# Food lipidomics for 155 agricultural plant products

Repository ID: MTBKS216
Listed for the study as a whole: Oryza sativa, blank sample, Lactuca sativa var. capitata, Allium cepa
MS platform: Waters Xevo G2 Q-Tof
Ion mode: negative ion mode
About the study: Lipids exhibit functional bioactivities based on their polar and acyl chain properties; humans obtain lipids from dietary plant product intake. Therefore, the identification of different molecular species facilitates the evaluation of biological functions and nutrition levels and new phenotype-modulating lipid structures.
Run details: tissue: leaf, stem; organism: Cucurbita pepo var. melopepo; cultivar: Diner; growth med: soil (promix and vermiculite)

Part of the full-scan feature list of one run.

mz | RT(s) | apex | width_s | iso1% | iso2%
112.9968 | 459 | 2.3e2 | 3 | - | -
672.4666 | 459 | 4.1e2 | 2 | - | -
221.8413 | 459 | 3.3e2 | 9 | - | -
699.4946 | 459 | 2.3e2 | 4 | - | -
789.4143 | 460 | 2.7e2 | 2 | - | -
732.4475 | 460 | 3.4e2 | 3 | - | -
939.5511 | 460 | 2.9e2 | 4 | - | -
286.7565 | 460 | 2.0e2 | 4 | - | -
127.0526 | 460 | 2.0e2 | 1 | - | -
793.4302 | 460 | 2.3e2 | 1 | - | -
938.5372 | 461 | 2.5e2 | 2 | - | -
324.7112 | 461 | 2.3e2 | 2 | - | -
969.7791 | 461 | 4.7e2 | 5 | - | -
144.8846 | 462 | 4.8e2 | 1 | - | -
322.7250 | 462 | 3.2e2 | 3 | - | -
754.4341 | 462 | 2.6e2 | 5 | 68 | -
673.4867 | 462 | 5.2e2 | 2 | - | -
698.4882 | 462 | 3.2e2 | 2 | - | -
767.4140 | 462 | 3.9e2 | 3 | - | -
971.7711 | 462 | 2.7e2 | 1 | - | -
769.4648 | 463 | 2.2e2 | 1 | - | -
959.7439 | 463 | 2.2e2 | 2 | - | -
219.8465 | 463 | 5.9e2 | 4 | - | -
959.7816 | 463 | 2.4e2 | 2 | - | -
938.5292 | 463 | 5.5e2 | 3 | - | -
693.4622 | 464 | 6.9e2 | 5 | - | -
952.5281 | 464 | 2.0e2 | 3 | - | -
100.9329 | 464 | 8.2e2 | 4 | - | -
695.4692 | 464 | 6.5e2 | 9 | - | -
113.0380 | 464 | 5.0e2 | 1 | - | -
123.0545 | 464 | 2.7e2 | 8 | - | -
121.0425 | 464 | 3.0e2 | 3 | - | -
169.8798 | 464 | 2.3e2 | 4 | - | -
971.7827 | 464 | 2.3e2 | 2 | - | -
142.8813 | 465 | 4.8e2 | 6 | - | -
562.5635 | 465 | 3.7e2 | 1 | - | -
789.4005 | 465 | 3.5e2 | 5 | - | -
124.0517 | 465 | 2.4e2 | 3 | - | -
158.9765 | 465 | 6.5e2 | 4 | - | -
219.8493 | 465 | 4.5e2 | 6 | - | -
221.8455 | 465 | 2.7e2 | 3 | - | -
969.7921 | 465 | 2.2e2 | 1 | - | -
939.5448 | 466 | 4.8e2 | 2 | - | -
672.4673 | 466 | 4.6e2 | 10 | - | -
951.5140 | 466 | 4.6e2 | 4 | - | -
868.6131 | 466 | 5.3e2 | 3 | - | -
697.4949 | 466 | 4.0e2 | 1 | - | -
142.8844 | 466 | 2.7e2 | 2 | - | -
756.4483 | 467 | 2.6e2 | 4 | - | -
137.0237 | 467 | 2.2e2 | 3 | - | -
159.9749 | 467 | 2.0e2 | 3 | - | -
187.9407 | 467 | 2.9e2 | 3 | - | -
696.4736 | 467 | 2.8e2 | 4 | - | -
699.5059 | 467 | 2.0e2 | 3 | - | -
939.5200 | 467 | 2.0e2 | 2 | - | -
695.4585 | 468 | 5.1e2 | 5 | - | -
747.6039 | 469 | 3.5e2 | 5 | - | -
136.0545 | 469 | 3.1e2 | 5 | - | -
822.5287 | 469 | 2.8e2 | 4 | - | -
158.9742 | 470 | 7.8e2 | 4 | - | -
160.8438 | 470 | 4.2e2 | 5 | - | -
137.0300 | 470 | 2.6e2 | 6 | - | -
959.7580 | 470 | 2.0e2 | 5 | - | -
969.7749 | 471 | 6.7e2 | 2 | 34 | -
199.8065 | 471 | 3.1e2 | 3 | - | -
960.7540 | 471 | 2.7e2 | 4 | - | -
951.5383 | 471 | 2.1e2 | 3 | - | -
322.7101 | 471 | 3.3e2 | 4 | - | -
197.8095 | 472 | 7.3e2 | 8 | - | -
320.7132 | 472 | 3.6e2 | 2 | - | -
939.5372 | 472 | 3.0e2 | 7 | - | -
734.4685 | 472 | 2.6e2 | 3 | - | -
123.0546 | 472 | 2.2e2 | 6 | - | -
670.4546 | 472 | 8.0e2 | 4 | - | -
937.5400 | 472 | 5.2e2 | 3 | - | -
692.4497 | 472 | 3.9e2 | 7 | - | -
791.4192 | 472 | 1.9e2 | 3 | - | -
142.8801 | 473 | 2.9e2 | 5 | - | -
800.5524 | 473 | 2.7e2 | 8 | - | -
106.0414 | 473 | 2.3e2 | 7 | - | -
130.0419 | 473 | 2.4e2 | 3 | - | -
694.4538 | 474 | 3.9e2 | 1 | - | -
951.5156 | 474 | 3.2e2 | 3 | - | -
101.9357 | 474 | 2.8e2 | 2 | - | -
159.9773 | 474 | 3.9e2 | 1 | - | -
197.8081 | 475 | 8.2e2 | 3 | - | -
672.4573 | 475 | 4.6e2 | 6 | - | -
322.7164 | 475 | 2.8e2 | 2 | - | -
257.8194 | 475 | 2.6e2 | 2 | - | -
868.6085 | 475 | 2.5e2 | 4 | - | -
100.9354 | 475 | 7.6e2 | 1 | - | -
485.2843 | 475 | 2.0e2 | 2 | - | -
694.4626 | 476 | 4.4e2 | 3 | - | -
221.8415 | 476 | 2.6e2 | 3 | - | -
692.4368 | 476 | 5.8e2 | 5 | - | -
973.7845 | 476 | 3.0e2 | 3 | - | -
670.4474 | 476 | 6.2e2 | 1 | - | -
834.5721 | 476 | 5.6e2 | 3 | 70 | -
961.7756 | 476 | 3.5e2 | 3 | - | -
767.4240 | 476 | 2.2e2 | 4 | - | -
144.8823 | 476 | 4.7e2 | 2 | - | -
197.8135 | 477 | 3.8e2 | 2 | - | -
727.4103 | 477 | 3.3e2 | 3 | - | -
139.0039 | 477 | 3.1e2 | 2 | - | -
971.7952 | 477 | 8.2e2 | 3 | - | -
962.7706 | 477 | 2.5e2 | 2 | - | -
226.9019 | 477 | 2.0e2 | 2 | - | -
834.5585 | 477 | 3.4e2 | 1 | 77 | -
100.9331 | 478 | 8.4e2 | 3 | - | -
136.0490 | 478 | 3.0e2 | 1 | - | -
199.8010 | 478 | 2.6e2 | 2 | - | -
695.4707 | 478 | 7.0e2 | 5 | 43 | -
937.5299 | 478 | 6.7e2 | 3 | - | -
939.5426 | 478 | 3.4e2 | 2 | - | -
130.0418 | 478 | 2.0e2 | 2 | - | -
148.0551 | 479 | 3.4e2 | 2 | - | -
952.5322 | 479 | 2.0e2 | 5 | - | -
971.8067 | 479 | 5.2e2 | 2 | - | -
199.8052 | 479 | 4.4e2 | 3 | - | -
673.4754 | 479 | 2.7e2 | 3 | - | -
197.8080 | 479 | 6.8e2 | 2 | - | -
219.8467 | 479 | 8.2e2 | 1 | - | -
697.4871 | 480 | 3.7e2 | 7 | - | -
938.5300 | 480 | 2.9e2 | 3 | - | -
257.8204 | 480 | 2.0e2 | 4 | - | -
139.0091 | 480 | 2.0e2 | 2 | - | -
694.4528 | 480 | 5.4e2 | 4 | - | -
144.8827 | 480 | 5.2e2 | 4 | - | -
751.3903 | 480 | 3.3e2 | 2 | - | -
768.4228 | 480 | 2.1e2 | 2 | - | -
789.3939 | 481 | 3.4e2 | 1 | - | -
221.8428 | 481 | 2.9e2 | 4 | - | -
575.5766 | 481 | 5.8e2 | 2 | - | -
201.9598 | 481 | 1.9e2 | 2 | - | -
937.5420 | 481 | 5.9e2 | 6 | - | -
749.6122 | 481 | 2.6e2 | 2 | - | -
137.0323 | 481 | 3.8e2 | 1 | - | -
138.0243 | 481 | 2.3e2 | 2 | - | -
146.9663 | 482 | 4.7e2 | 2 | - | -
159.9782 | 482 | 1.9e2 | 10 | - | -
696.4755 | 482 | 2.5e2 | 3 | - | -
110.0373 | 483 | 2.9e2 | 2 | - | -
139.0099 | 483 | 2.2e2 | 2 | - | -
219.8476 | 484 | 4.2e2 | 3 | - | -
106.0411 | 484 | 2.4e2 | 4 | - | -
142.8832 | 484 | 4.4e2 | 3 | - | -
201.9641 | 484 | 2.7e2 | 3 | - | -
748.6279 | 484 | 2.3e2 | 3 | 74 | -
124.0562 | 484 | 2.1e2 | 2 | - | -
1443.9268 | 484 | 3.6e2 | 2 | - | -
791.4167 | 484 | 2.1e2 | 6 | - | -
692.4439 | 484 | 4.3e2 | 7 | - | -
670.4580 | 485 | 8.1e2 | 4 | - | -
549.5672 | 485 | 4.6e2 | 1 | - | -
320.7131 | 485 | 3.3e2 | 2 | - | -
952.5117 | 485 | 2.0e2 | 3 | - | -
697.4888 | 485 | 4.9e2 | 6 | - | -
324.7158 | 485 | 3.4e2 | 2 | - | -
219.8539 | 486 | 2.6e2 | 2 | - | -
789.4166 | 486 | 2.3e2 | 2 | - | -
937.5337 | 486 | 7.3e2 | 3 | - | -
255.8243 | 486 | 2.8e2 | 4 | - | -
694.4639 | 486 | 8.1e2 | 2 | - | -
673.4726 | 486 | 3.2e2 | 4 | - | -
130.0431 | 486 | 2.9e2 | 2 | - | -
692.4509 | 486 | 2.4e2 | 2 | - | -
938.5405 | 486 | 8.4e2 | 2 | 36 | -
322.7165 | 486 | 5.1e2 | 2 | - | -
951.5091 | 486 | 5.1e2 | 1 | - | -
134.0359 | 486 | 4.5e2 | 2 | - | -
954.5297 | 486 | 4.0e2 | 2 | - | -
187.9431 | 486 | 3.6e2 | 2 | - | -
952.5292 | 487 | 5.9e2 | 1 | - | -
953.5152 | 487 | 2.2e2 | 2 | - | -
195.8115 | 487 | 6.5e2 | 6 | - | -
123.0605 | 487 | 3.6e2 | 2 | - | -
142.8811 | 487 | 2.4e2 | 2 | - | -
692.4351 | 487 | 5.4e2 | 10 | - | -
219.8478 | 487 | 3.6e2 | 2 | - | -
754.4407 | 487 | 2.1e2 | 3 | - | -
939.5591 | 488 | 2.6e2 | 3 | - | -
219.8429 | 488 | 3.7e2 | 4 | - | -
696.4685 | 488 | 3.5e2 | 3 | - | -
694.4509 | 489 | 3.9e2 | 7 | - | -
100.9369 | 489 | 5.0e2 | 2 | - | -
106.0427 | 489 | 3.0e2 | 2 | - | -
282.9193 | 489 | 2.2e2 | 2 | - | -
124.0534 | 489 | 2.1e2 | 3 | - | -
134.0377 | 489 | 2.5e2 | 3 | - | -
697.4766 | 490 | 5.7e2 | 4 | - | -
938.5382 | 490 | 3.9e2 | 3 | - | -
590.5969 | 491 | 5.1e2 | 2 | - | -
142.8813 | 491 | 3.0e2 | 2 | - | -
182.8362 | 491 | 2.0e2 | 2 | - | -
120.0554 | 491 | 2.0e2 | 2 | - | -
699.4969 | 491 | 2.0e2 | 2 | - | -
985.7979 | 491 | 5.2e2 | 2 | - | -
694.4671 | 491 | 3.4e2 | 4 | - | -
938.5273 | 492 | 5.7e2 | 1 | - | -
142.8848 | 492 | 4.3e2 | 5 | - | -
791.4283 | 492 | 2.3e2 | 2 | 47 | -
109.0426 | 492 | 7.2e2 | 3 | - | -
158.9765 | 492 | 8.1e2 | 5 | - | -
789.3978 | 492 | 5.6e2 | 1 | - | -
123.0548 | 492 | 2.3e2 | 2 | - | -
187.9433 | 493 | 2.6e2 | 5 | - | -
201.9574 | 493 | 2.4e2 | 1 | - | -
695.4611 | 493 | 5.2e2 | 2 | - | -
698.4735 | 493 | 2.3e2 | 2 | - | -
124.0494 | 493 | 2.2e2 | 2 | - | -
672.4618 | 494 | 5.2e2 | 2 | - | -
160.8478 | 494 | 2.1e2 | 2 | - | -
953.5014 | 494 | 2.4e2 | 2 | - | -
672.4762 | 495 | 8.1e2 | 4 | - | -
199.8036 | 495 | 6.8e2 | 1 | - | -
697.4745 | 495 | 4.7e2 | 2 | - | -
110.0397 | 495 | 3.1e2 | 2 | - | -
698.4941 | 495 | 2.0e2 | 2 | - | -
144.8813 | 495 | 6.2e2 | 5 | - | -
868.6003 | 495 | 3.6e2 | 2 | - | -
694.4566 | 495 | 3.5e2 | 4 | - | -
226.9004 | 495 | 2.5e2 | 2 | - | -
485.2769 | 495 | 2.6e2 | 2 | - | -
288.7576 | 496 | 2.6e2 | 1 | - | -
687.6743 | 496 | 2.5e2 | 3 | - | -
997.8187 | 496 | 5.4e2 | 2 | - | -
123.0557 | 496 | 3.4e2 | 3 | - | -
136.0535 | 496 | 2.7e2 | 3 | - | -
106.0386 | 497 | 3.0e2 | 3 | - | -
485.2851 | 497 | 2.4e2 | 2 | - | -
791.4173 | 497 | 2.0e2 | 3 | - | -
112.9874 | 497 | 3.4e2 | 1 | - | -
124.0521 | 497 | 2.4e2 | 2 | - | -
673.4702 | 497 | 2.1e2 | 4 | - | -
589.5896 | 498 | 8.5e2 | 2 | - | -
219.8437 | 498 | 4.1e2 | 4 | - | -
159.9790 | 498 | 2.7e2 | 2 | - | -
197.8047 | 498 | 8.2e2 | 4 | - | -
952.5111 | 498 | 2.8e2 | 3 | - | -
564.5777 | 499 | 5.2e2 | 4 | - | -
789.3982 | 499 | 3.6e2 | 3 | - | -
127.0559 | 499 | 2.7e2 | 2 | - | -
157.9333 | 499 | 2.1e2 | 1 | - | -
142.8839 | 499 | 4.2e2 | 2 | - | -
159.9725 | 499 | 2.5e2 | 1 | - | -
219.8471 | 499 | 2.6e2 | 1 | - | -
812.3800 | 499 | 2.3e2 | 1 | - | -
695.4658 | 499 | 5.6e2 | 2 | - | -
673.4810 | 499 | 2.6e2 | 3 | - | -
137.0368 | 499 | 2.4e2 | 1 | - | -
800.5492 | 500 | 2.1e2 | 2 | - | -
106.0422 | 500 | 2.8e2 | 2 | - | -
221.8466 | 500 | 4.9e2 | 2 | - | -
732.4430 | 501 | 3.8e2 | 1 | - | -
939.5430 | 501 | 6.1e2 | 2 | - | -
564.5862 | 501 | 3.9e2 | 2 | - | -
121.0443 | 501 | 4.8e2 | 1 | - | -
697.4825 | 501 | 3.4e2 | 3 | 55 | -
868.6194 | 501 | 2.3e2 | 2 | - | -
563.5759 | 502 | 6.5e2 | 1 | - | -
124.0486 | 502 | 4.4e2 | 2 | - | -
952.5251 | 502 | 2.2e2 | 3 | - | -
142.8860 | 503 | 2.6e2 | 3 | - | -
692.4456 | 503 | 8.3e2 | 2 | - | -
696.4730 | 503 | 4.0e2 | 9 | - | -
789.3971 | 503 | 2.7e2 | 1 | - | -
754.4370 | 503 | 2.2e2 | 1 | - | -
1022.8385 | 503 | 2.5e2 | 3 | - | -
110.0477 | 504 | 3.0e2 | 2 | - | -
1021.8161 | 504 | 2.6e2 | 2 | - | -
672.4699 | 504 | 7.2e2 | 2 | - | -
199.8081 | 504 | 3.8e2 | 2 | - | -
219.8470 | 504 | 2.8e2 | 4 | - | -
195.8115 | 505 | 4.7e2 | 4 | - | -
320.7190 | 505 | 3.9e2 | 6 | - | -
767.4024 | 505 | 2.3e2 | 2 | - | -
694.4551 | 505 | 3.8e2 | 7 | - | -
199.8051 | 505 | 2.8e2 | 2 | - | -
999.8306 | 505 | 3.9e2 | 2 | - | -
122.0358 | 505 | 3.1e2 | 2 | - | -
124.0503 | 505 | 2.2e2 | 4 | - | -
695.4685 | 506 | 5.8e2 | 5 | - | -
603.6114 | 506 | 5.3e2 | 5 | 63 | -
322.7165 | 506 | 4.4e2 | 5 | - | -
130.0396 | 506 | 2.2e2 | 3 | - | -
219.8440 | 507 | 4.9e2 | 2 | - | -
756.4504 | 507 | 3.3e2 | 1 | - | -
789.3982 | 507 | 2.9e2 | 3 | - | -
485.2830 | 507 | 2.2e2 | 3 | - | -
673.4721 | 507 | 5.8e2 | 1 | - | -
187.9436 | 507 | 2.3e2 | 3 | - | -
106.0424 | 507 | 2.7e2 | 4 | - | -
672.4666 | 507 | 6.5e2 | 2 | - | -
696.4808 | 508 | 2.9e2 | 2 | - | -
428.6345 | 508 | 2.3e2 | 2 | - | -
127.0536 | 508 | 2.6e2 | 2 | - | -
107.0248 | 508 | 2.3e2 | 3 | - | -
1297.0300 | 509 | 4.8e2 | 2 | - | -
697.4817 | 509 | 4.5e2 | 2 | 39 | -
951.5099 | 509 | 8.2e2 | 2 | - | -
197.8085 | 509 | 6.9e2 | 7 | - | -
952.5335 | 509 | 5.8e2 | 2 | - | -
954.5168 | 509 | 3.6e2 | 1 | - | -
257.8213 | 509 | 2.6e2 | 4 | - | -
255.8220 | 509 | 3.5e2 | 2 | - | -
695.4565 | 510 | 6.8e2 | 4 | - | -
125.0365 | 510 | 4.2e2 | 2 | - | -
868.6152 | 510 | 3.3e2 | 3 | - | -
139.0071 | 510 | 2.0e2 | 4 | - | -
692.4278 | 511 | 6.6e2 | 1 | - | -
324.7155 | 511 | 2.9e2 | 4 | - | -
485.2825 | 511 | 2.2e2 | 1 | - | -
137.0324 | 511 | 2.1e2 | 3 | - | -
106.0363 | 511 | 2.0e2 | 2 | - | -
187.9405 | 511 | 2.4e2 | 2 | - | -
755.4409 | 511 | 2.5e2 | 1 | - | -
951.5130 | 512 | 5.2e2 | 2 | - | -
195.8110 | 512 | 4.7e2 | 7 | - | -
939.5405 | 512 | 3.1e2 | 5 | - | -
106.0457 | 512 | 2.4e2 | 2 | - | -
754.4243 | 512 | 2.9e2 | 2 | - | -
603.6183 | 512 | 2.6e2 | 2 | - | -
157.9300 | 512 | 2.4e2 | 4 | - | -
150.0674 | 512 | 2.3e2 | 2 | - | -
127.0498 | 512 | 2.3e2 | 6 | - | -
187.9449 | 513 | 4.5e2 | 3 | - | -
110.0391 | 513 | 5.5e2 | 2 | - | -
221.8390 | 513 | 3.7e2 | 1 | - | -
817.6917 | 513 | 2.7e2 | 2 | - | -
791.4147 | 513 | 5.2e2 | 1 | - | -
577.6020 | 513 | 3.6e2 | 2 | - | -
151.0560 | 513 | 2.4e2 | 1 | - | -
940.5336 | 513 | 4.5e2 | 2 | - | -
124.0508 | 513 | 4.2e2 | 1 | - | -
698.4866 | 513 | 2.4e2 | 2 | - | -
144.8840 | 514 | 4.5e2 | 2 | - | -
816.6786 | 514 | 4.8e2 | 3 | - | -
672.4735 | 514 | 4.4e2 | 4 | - | -
727.4204 | 514 | 2.0e2 | 2 | - | -
699.4866 | 515 | 2.5e2 | 3 | - | -
829.7204 | 515 | 2.0e2 | 3 | - | -
695.4694 | 515 | 6.3e2 | 2 | - | -
219.8465 | 515 | 3.9e2 | 2 | - | -
767.4148 | 515 | 3.9e2 | 4 | - | -
953.5256 | 516 | 3.9e2 | 1 | - | -
791.4187 | 516 | 2.1e2 | 3 | - | -
694.4539 | 517 | 4.8e2 | 7 | - | -
182.8415 | 517 | 2.1e2 | 1 | - | -
696.4664 | 517 | 2.7e2 | 2 | - | -
672.4563 | 517 | 4.2e2 | 2 | - | -
106.0416 | 517 | 3.0e2 | 3 | - | -
199.8064 | 518 | 4.5e2 | 3 | - | -
124.0489 | 518 | 2.4e2 | 2 | - | -
432.6280 | 518 | 2.0e2 | 1 | - | -
694.4384 | 518 | 5.0e2 | 2 | - | -
195.8102 | 518 | 5.5e2 | 7 | - | -
144.8799 | 518 | 4.3e2 | 1 | - | -
322.7165 | 518 | 4.1e2 | 6 | - | -
699.5015 | 518 | 2.4e2 | 3 | - | -
789.4021 | 519 | 4.6e2 | 2 | - | -
123.0533 | 519 | 3.3e2 | 2 | - | -
618.6278 | 519 | 3.0e2 | 2 | - | -
101.9334 | 519 | 2.9e2 | 2 | - | -
673.4779 | 519 | 2.3e2 | 3 | - | -
643.6426 | 519 | 3.3e2 | 1 | - | -
695.4627 | 519 | 5.7e2 | 6 | - | -
485.2828 | 519 | 3.9e2 | 1 | - | -
691.4443 | 520 | 8.0e2 | 2 | - | -
123.0570 | 520 | 5.5e2 | 2 | - | -
113.0000 | 520 | 3.4e2 | 1 | - | -
187.9429 | 520 | 2.5e2 | 2 | - | -
840.5814 | 520 | 2.0e2 | 2 | - | -
150.0666 | 520 | 2.2e2 | 3 | - | -
868.6031 | 520 | 2.1e2 | 3 | - | -
951.5196 | 521 | 3.7e2 | 2 | - | -
696.4802 | 521 | 2.3e2 | 4 | - | -
124.0519 | 521 | 5.4e2 | 2 | - | -
219.8466 | 521 | 4.3e2 | 4 | - | -
619.6288 | 521 | 4.4e2 | 2 | - | -
199.8096 | 521 | 2.1e2 | 4 | - | -
736.4803 | 521 | 2.0e2 | 3 | - | -
146.9668 | 522 | 2.8e2 | 3 | - | -
939.5314 | 522 | 2.4e2 | 3 | - | -
197.8094 | 522 | 8.0e2 | 8 | - | -
694.4629 | 522 | 3.7e2 | 2 | - | -
112.9999 | 522 | 2.0e2 | 3 | - | -
320.7183 | 522 | 4.4e2 | 2 | - | -
142.8849 | 522 | 3.3e2 | 1 | - | -
144.8815 | 522 | 3.3e2 | 2 | - | -
157.9317 | 522 | 2.4e2 | 3 | - | -
692.4378 | 523 | 6.3e2 | 3 | - | -
670.4597 | 523 | 8.3e2 | 5 | - | -
953.5175 | 523 | 2.3e2 | 2 | - | -
672.4760 | 523 | 5.7e2 | 1 | - | -
199.8065 | 523 | 4.3e2 | 2 | - | -
197.8052 | 524 | 7.8e2 | 2 | - | -
697.4863 | 524 | 6.5e2 | 3 | - | -
322.7114 | 524 | 3.1e2 | 3 | - | -
142.8814 | 524 | 2.9e2 | 2 | - | -
715.7038 | 524 | 2.4e2 | 2 | - | -
